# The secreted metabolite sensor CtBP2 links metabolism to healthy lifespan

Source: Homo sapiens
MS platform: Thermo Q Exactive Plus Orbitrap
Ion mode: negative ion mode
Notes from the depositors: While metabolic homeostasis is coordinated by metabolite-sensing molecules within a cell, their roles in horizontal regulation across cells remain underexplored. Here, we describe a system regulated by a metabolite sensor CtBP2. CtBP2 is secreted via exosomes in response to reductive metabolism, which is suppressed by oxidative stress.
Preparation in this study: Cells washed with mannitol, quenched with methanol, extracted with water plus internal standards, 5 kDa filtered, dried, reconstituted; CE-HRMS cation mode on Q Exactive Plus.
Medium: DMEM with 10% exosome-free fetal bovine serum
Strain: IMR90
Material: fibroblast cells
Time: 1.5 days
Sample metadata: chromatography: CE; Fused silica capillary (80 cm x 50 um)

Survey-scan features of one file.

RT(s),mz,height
124,76.970,1.7e4
125,334.879,2.1e4
125,236.902,1.7e4
126,78.959,3.5e5
127,572.789,6.1e3
127,73.029,1.0e4
128,108.996,3.7e4
130,432.856,1.5e4
133,510.859,5.9e3
134,414.845,9.2e3
134,352.890,8.2e3
135,75.562,2.0e4
135,311.168,1.2e4
136,94.981,4.0e4
136,586.854,2.1e4
136,154.947,5.2e3
136,76.970,1.5e4
137,207.012,5.4e3
138,610.799,3.4e4
138,108.996,3.3e4
138,682.014,1.8e4
139,194.946,2.0e5
139,292.923,1.2e5
139,314.905,6.2e3
140,174.947,3.5e4
140,176.936,2.9e4
140,94.981,3.6e4
140,76.970,1.7e4
141,488.877,3.5e4
142,408.911,3.4e5
142,157.994,2.8e5
142,294.903,2.1e5
142,392.880,1.8e5
142,114.980,1.6e5
142,490.856,8.9e4
142,256.947,7.0e4
142,508.886,4.8e4
142,196.926,4.7e4
142,588.834,4.2e4
142,432.815,1.7e4
142,564.893,1.5e4
142,258.926,1.2e4
142,296.882,1.0e4
142,370.919,8.7e3
142,394.859,7.7e3
142,628.769,7.0e3
142,355.927,6.3e3
142,288.869,5.3e3
142,646.875,3.2e5
142,648.874,1.9e5
142,746.850,1.2e5
142,526.833,4.9e4
142,786.785,4.4e4
142,141.017,4.2e4
142,624.810,4.0e4
142,688.808,3.6e4
142,650.853,3.5e4
142,722.787,3.0e4
142,336.971,2.0e4
142,626.808,2.0e4
142,434.948,1.7e4
142,687.812,1.5e4
142,356.922,1.4e4
142,590.832,1.4e4
142,490.875,1.3e4
142,238.994,1.2e4
142,453.904,9.5e3
142,684.831,6.0e3
142,782.804,5.8e3
142,71.908,5.0e3
143,330.879,1.2e5
143,428.856,8.4e4
143,552.876,2.9e4
143,155.002,2.8e4
143,430.854,2.6e4
143,528.831,2.3e4
143,454.899,2.3e4
143,388.911,1.4e4
143,662.766,1.3e4
143,486.888,1.2e4
143,590.814,1.2e4
143,564.789,1.2e4
143,492.836,1.1e4
143,552.857,1.0e4
143,160.968,9.8e3
143,778.013,5.8e3
143,78.959,2.4e5
143,466.812,1.5e4
143,290.934,1.1e4
143,528.813,1.0e4
143,196.945,1.0e4
143,430.836,8.7e3
143,408.856,8.0e3
143,468.810,7.7e3
143,386.846,7.0e3
143,426.867,5.4e3
143,506.833,5.1e3
144,160.949,2.9e4
144,406.791,1.2e4
144,332.858,6.4e3
144,370.814,6.4e3
144,464.823,5.3e3
144,308.814,2.0e4
144,368.835,2.0e4
144,272.838,1.3e4
144,310.880,1.2e4
144,270.858,9.0e3
144,190.892,8.3e3
144,348.835,6.7e3
144,310.812,6.1e3
144,350.824,5.5e3
144,306.825,5.3e3
145,78.959,3.4e5
145,232.902,6.4e4
145,192.957,1.8e4
145,366.846,8.1e3
145,252.848,7.8e3
145,234.900,7.4e3
145,116.959,6.0e3
145,542.723,4.9e3
145,150.947,5.4e3
146,268.869,9.8e3
146,328.890,7.8e3
146,152.936,7.4e3
146,386.791,5.6e3
147,234.882,5.3e3
147,75.562,1.6e4
147,230.913,1.5e4
147,504.768,9.3e3
147,154.947,8.2e3
147,194.937,6.8e3
150,176.936,1.8e4
151,108.996,3.1e4
151,174.947,3.1e4
152,564.789,9.1e3
153,602.744,5.9e3
154,94.981,4.0e4
154,76.970,1.5e4
157,94.981,3.5e4
157,176.936,2.2e4
158,75.562,1.7e4
159,526.833,1.3e4
160,94.981,4.4e4
160,176.936,2.7e4
160,662.765,6.5e3
161,194.946,1.9e5
161,254.913,5.9e3
162,94.981,4.0e4
162,108.996,3.4e4
162,334.879,9.2e3
162,512.822,6.9e3
163,236.902,1.1e4
163,110.985,9.5e3
164,174.947,3.5e4
164,108.996,3.1e4
164,98.974,6.4e3
165,292.923,8.1e4
165,94.981,3.9e4
165,390.900,2.9e4
165,176.936,2.4e4
165,76.970,1.6e4
165,96.960,5.2e3
165,488.877,1.1e4
165,624.810,8.1e3
167,345.015,1.6e5
167,427.018,8.4e4
167,574.993,6.7e4
167,328.984,6.6e4
167,492.990,5.9e4
167,656.996,5.1e4
167,403.000,4.8e4
167,320.997,4.4e4
167,485.003,3.6e4
167,509.021,3.2e4
167,610.970,2.6e4
167,142.996,2.6e4
167,567.006,2.4e4
167,442.992,2.1e4
167,649.009,2.1e4
167,550.948,1.9e4
167,635.014,1.7e4
167,544.940,1.1e4
167,672.970,1.0e4
167,632.951,9.8e3
167,740.978,9.2e3
167,264.016,8.5e3
167,500.977,7.6e3
167,307.027,7.2e3
167,670.907,6.9e3
167,512.986,6.4e3
167,485.024,6.0e3
167,545.972,5.9e3
167,648.925,5.8e3
167,530.946,5.7e3
167,674.949,5.6e3
167,567.027,5.0e3
167,616.984,5.0e3
167,627.975,4.9e3
167,181.009,1.3e5
167,282.957,1.2e5
